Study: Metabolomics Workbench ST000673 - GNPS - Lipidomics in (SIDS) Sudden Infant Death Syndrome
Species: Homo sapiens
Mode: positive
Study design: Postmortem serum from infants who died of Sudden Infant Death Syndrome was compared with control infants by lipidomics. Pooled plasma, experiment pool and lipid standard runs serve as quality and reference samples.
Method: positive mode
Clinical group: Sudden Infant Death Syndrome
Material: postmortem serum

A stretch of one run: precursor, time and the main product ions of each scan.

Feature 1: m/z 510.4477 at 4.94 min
57.0726 1
85.0307 4
88.1145 18
177.1650 1
184.0738 8
223.0443 3
279.2531 2
423.3414 2
451.3732 6
469.3886 30
475.4563 10
492.3427 5
493.3077 9
493.4268 1
493.4586 12
510.4543 100

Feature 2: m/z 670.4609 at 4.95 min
105.0743 1
119.0841 7
129.0536 2
133.1039 1
135.0771 5
385.2961 8
481.3790 3
501.3481 1
505.3348 3
519.3472 1
519.3737 18
607.4656 1
610.4034 2
625.3950 9
625.4200 10
653.4196 6
653.4547 13
653.4836 17
670.4608 100

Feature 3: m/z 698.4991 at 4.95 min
74.1004 12
88.1127 4
184.0742 12
521.1333 3
594.1718 15
638.1537 100
638.2088 15
639.4481 20
657.2756 7
657.3148 15

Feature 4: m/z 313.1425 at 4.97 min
84.0823 6
91.0557 65
123.0811 3
149.0230 100
205.0824 24
211.1293 3
212.1446 3
239.0728 8
295.2196 6
296.1139 4
296.1917 5
296.2111 2
296.2385 4
313.1454 35

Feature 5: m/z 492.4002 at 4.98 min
59.0638 5
60.0822 2
74.0994 6
100.1145 5
101.1140 3
102.1282 80
149.0209 3
251.0405 6
251.0553 2
307.1075 11
363.1704 41
391.2849 7
416.3655 2
419.2328 26
433.2686 3
460.3802 3
475.2937 45
490.8558 5
492.4009 100

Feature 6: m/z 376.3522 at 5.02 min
88.1139 2
191.1629 1
341.2639 3
341.3019 7
359.3045 1
376.3524 100

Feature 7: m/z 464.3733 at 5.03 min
74.0994 53
149.0222 3
165.0371 1
171.1340 1
343.0177 4
417.3220 10
423.3118 7
423.3337 6
429.3615 2
429.3735 8
431.0890 2
446.3737 2
447.1205 5
447.1311 6
464.3720 100

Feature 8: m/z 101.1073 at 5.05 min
55.0608 4
56.0623 13
59.0634 34
59.0868 1
60.0469 6
83.0011 3
84.0920 13
101.1100 100

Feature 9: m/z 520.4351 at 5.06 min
88.0767 6
88.1139 83
102.1275 4
177.1088 3
447.2697 2
503.2990 3
503.3424 3
520.4323 100

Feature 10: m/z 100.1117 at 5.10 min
53.0422 2
55.0574 100
58.0652 4
83.0872 77
100.1140 89

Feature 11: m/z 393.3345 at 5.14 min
57.0728 1
71.0891 2
72.0905 1
83.0900 1
97.0694 1
109.1021 1
113.1323 1
123.1153 2
149.0233 39
150.0259 42
151.0264 25
167.0254 2
167.0353 2
168.0378 5
169.0382 5
264.1307 2
267.1420 2
280.1530 3
281.1630 7
308.2009 2
310.1665 3
376.2185 1
393.3319 100

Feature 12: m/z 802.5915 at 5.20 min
184.0716 32
697.5123 3
744.5121 2
784.5797 100
802.5818 90

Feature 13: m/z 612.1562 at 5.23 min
207.0331 18
209.0141 2
223.0660 23
265.0140 3
267.0054 11
281.0513 100
297.0791 52
299.0551 10
299.0703 3
353.9525 2
355.0672 82
371.0985 3
373.0703 8
415.0417 3
457.0052 3
487.0624 10
577.5128 3
595.1066 4
595.1234 2
595.1426 15
595.5038 2
612.1617 78

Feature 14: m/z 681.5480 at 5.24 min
468.4834 2
474.4588 1
492.4612 1
498.4849 13
509.1821 2
565.2375 1
621.3154 1
622.4783 29
664.4309 1
664.4677 3
681.5482 100

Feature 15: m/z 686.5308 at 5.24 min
184.0716 35
474.4629 9
514.4555 10
514.4726 5
515.4655 3
545.4512 6
638.4512 40
644.3035 4
645.3044 9
656.9854 3
669.4271 6
675.5447 100
676.5402 12
686.5382 6

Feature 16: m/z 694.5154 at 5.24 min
74.0987 3
219.1787 4
418.1919 2
474.4619 8
475.4743 2
492.4729 6
579.5323 73
621.3373 3
664.9767 8
665.4862 4
694.5162 100

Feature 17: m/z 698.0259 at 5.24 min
146.9803 3
492.4715 2
514.4596 65
515.4625 60
594.1667 3
638.1584 22
638.4482 75
639.4541 100
656.1673 2
681.3918 4
698.0267 11

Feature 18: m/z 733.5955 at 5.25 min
184.0728 47
429.3720 18
547.3274 5
548.3394 2
616.1761 5
638.1529 2
675.5395 100

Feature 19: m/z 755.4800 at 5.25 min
514.4545 6
514.4773 2
572.4976 4
638.4525 24
696.5049 2
697.5217 80
698.5184 2
755.4832 100

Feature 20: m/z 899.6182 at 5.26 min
100.1127 5
638.4381 3
697.5243 12
697.5592 1
770.4767 1
783.5089 1
795.4650 5
795.4976 11
837.4321 3
837.4716 1
837.5430 2
839.4507 3
899.6275 100

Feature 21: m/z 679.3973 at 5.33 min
59.0638 3
184.0733 14
185.0741 2
186.0801 1
618.1818 1
619.1865 2
621.3391 4
679.3900 100

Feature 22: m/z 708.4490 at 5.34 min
88.1127 11
259.2053 1
495.4836 1
524.4957 1
525.4890 1
525.5037 2
593.5181 1
621.3445 9
648.4815 1
649.4893 4
708.4454 100

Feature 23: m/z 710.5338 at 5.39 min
59.0636 5
88.1130 5
184.0694 4
514.4539 14
515.4534 7
527.4559 4
540.4737 18
541.4825 3
595.5189 3
637.2897 3
638.4498 27
650.1401 3
651.4075 4
651.5100 2
664.4576 24
665.4637 5
693.3830 5
697.5233 100
698.5273 20

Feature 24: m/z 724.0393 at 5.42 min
500.4706 2
519.4980 3
540.4715 58
541.4809 58
664.4685 69
665.4685 100
722.2454 3
724.0335 14

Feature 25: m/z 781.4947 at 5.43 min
184.0711 2
268.9904 1
282.0533 1
335.1269 25
335.1565 1
335.2185 1
355.0735 3
356.0627 1
357.0678 2
358.0737 1
372.1045 1
373.0964 3
374.1024 2
431.0929 1
447.1236 2
449.1146 1
469.3380 4
469.3715 2
506.1136 3
540.4647 4
540.4764 2
616.3909 1
639.5068 2
640.4962 9
664.4611 14
675.4039 1
699.5340 2
699.5623 2
719.5018 2
721.3050 1
723.5360 35
723.5828 4
746.1779 1
746.2097 2
781.5032 100

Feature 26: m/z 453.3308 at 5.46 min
166.0927 2
171.1027 5
187.0367 28
210.1839 2
240.1506 2
324.2229 4
417.3691 10
435.3786 53
435.4432 2
436.3685 3
436.3818 3
453.3326 100

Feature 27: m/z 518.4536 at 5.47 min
88.1143 29
100.1078 3
100.1143 5
167.0719 5
431.3450 43
431.3795 4
435.2297 2
500.4822 7
501.4110 7
518.4528 100

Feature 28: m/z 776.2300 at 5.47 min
147.0653 1
184.0728 3
207.0319 1
221.0841 1
223.0624 5
266.9998 4
281.0502 15
297.0811 6
341.0179 13
355.0694 33
369.9294 1
371.0999 35
389.1092 2
415.0295 3
429.0880 18
445.1189 20
503.1057 12
519.1345 5
593.4486 2
616.1667 1
616.1940 1
617.1790 5
717.4357 2
723.5282 1
741.1915 14
776.2276 100

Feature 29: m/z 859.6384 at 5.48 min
413.2656 100
469.3631 18
799.5300 4

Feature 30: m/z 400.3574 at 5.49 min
55.0583 1
71.0875 1
74.1009 2
81.0696 1
88.0792 5
88.1131 35
89.0618 1
97.0981 2
98.9840 1
100.1103 1
102.1278 1
110.0630 1
113.0624 3
121.0669 2
131.0686 3
151.1485 1
152.1089 4
155.1123 1
162.9519 2
163.1423 1
199.0715 2
234.1862 2
262.2511 7
271.1472 4
271.1585 2
300.1617 8
351.3271 4
365.2711 2
365.3493 2
370.2568 7
370.7608 3
382.3196 5
383.2818 11
383.3358 2
383.3618 10
400.3583 100

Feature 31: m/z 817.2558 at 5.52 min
59.0634 10
59.0739 1
163.1100 3
179.1071 30
184.0730 3
219.1761 54
220.1707 2
318.1809 5
339.2936 6
340.2960 5
346.1978 2
363.2910 5
470.2220 15
470.2520 3
564.3451 6
576.2556 8
582.3425 1
600.4824 1
614.1675 11
632.3489 9
688.3948 10
723.5505 3
744.4353 9
744.4655 7
744.4821 5
782.5510 6
800.4723 6
800.5079 11
800.5315 31
817.2543 100

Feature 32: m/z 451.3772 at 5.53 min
59.0596 3
85.1024 5
137.0629 4
151.0771 11
153.0914 5
165.0902 14
177.0917 13
179.1057 8
187.1145 5
191.0997 3
193.1312 7
201.1259 4
205.1265 14
215.1382 6
221.1575 5
233.1541 10
237.1484 7
247.1688 6
251.1740 4
265.1852 13
271.1989 3
279.1879 4
279.2008 6
293.2154 11
303.2247 7
307.2286 6
317.2505 3
321.2428 9
335.2657 7
350.1936 9
355.2964 12
373.3040 7
391.3209 14
409.3346 41
434.3531 4
451.3792 100

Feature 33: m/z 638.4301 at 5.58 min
88.1138 26
223.0489 1
271.2076 1
335.1774 1
353.1959 1
453.1109 1
509.1834 6
565.2444 5
621.3039 35
638.4290 100

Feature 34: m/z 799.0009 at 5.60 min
149.0185 12
149.0297 6
184.0647 13
184.0740 100
391.2853 84
613.5134 47
614.5242 47
799.0099 27

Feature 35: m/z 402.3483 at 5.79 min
74.0981 4
88.1108 2
109.0664 3
115.0633 1
123.1154 2
136.0552 4
137.0556 4
137.0671 2
138.0668 6
150.0672 2
163.0746 1
177.0829 3
177.0939 3
191.1013 2
247.1340 1
257.0008 2
273.1808 2
301.1736 2
329.3075 3
367.3322 1
385.2491 4
385.2574 2
385.2851 3
385.3482 21
385.3820 2
402.3477 100

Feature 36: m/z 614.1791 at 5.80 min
268.9897 1
281.0167 2
295.0242 1
429.2104 1
429.2348 2
431.0773 1
496.1363 1
496.1709 1
541.1415 1
555.1647 11
563.3498 1
579.4019 1
597.3926 3
614.1760 100

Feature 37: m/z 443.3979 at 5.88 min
59.0628 10
85.0661 24
97.1053 3
137.1330 6
267.2674 17
285.2853 6
339.3282 8
369.3348 100
385.2063 5
387.3387 34
425.3806 6
425.4031 13
425.4240 4
426.4039 11

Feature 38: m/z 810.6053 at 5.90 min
184.0729 91
185.0760 5
186.0755 4
207.9976 12
339.2900 5
387.2891 11
544.3369 16
599.4999 17
603.5390 8
625.5131 100
627.5173 6
645.4340 16
666.4888 14
669.4790 29
669.5505 17
725.5566 30
728.5842 4
748.5386 8
751.4933 6
752.5181 5
752.5598 11
767.4716 10
780.5026 5
792.5795 5
793.5423 5

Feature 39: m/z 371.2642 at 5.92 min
59.0636 2
71.0817 2
86.0968 3
97.0990 1
101.0635 1
111.0487 1
118.9205 5
147.0643 2
148.1142 1
162.9477 18
222.0151 7
239.1448 6
240.0274 3
264.2693 6
294.2111 7
354.2969 4
362.2537 25
371.2644 100

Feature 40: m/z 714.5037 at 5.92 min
184.0727 32
502.5010 2
520.5074 3
542.4893 22
573.4855 55
599.5084 6
666.4814 36
667.4904 3
703.5712 100
714.5009 46
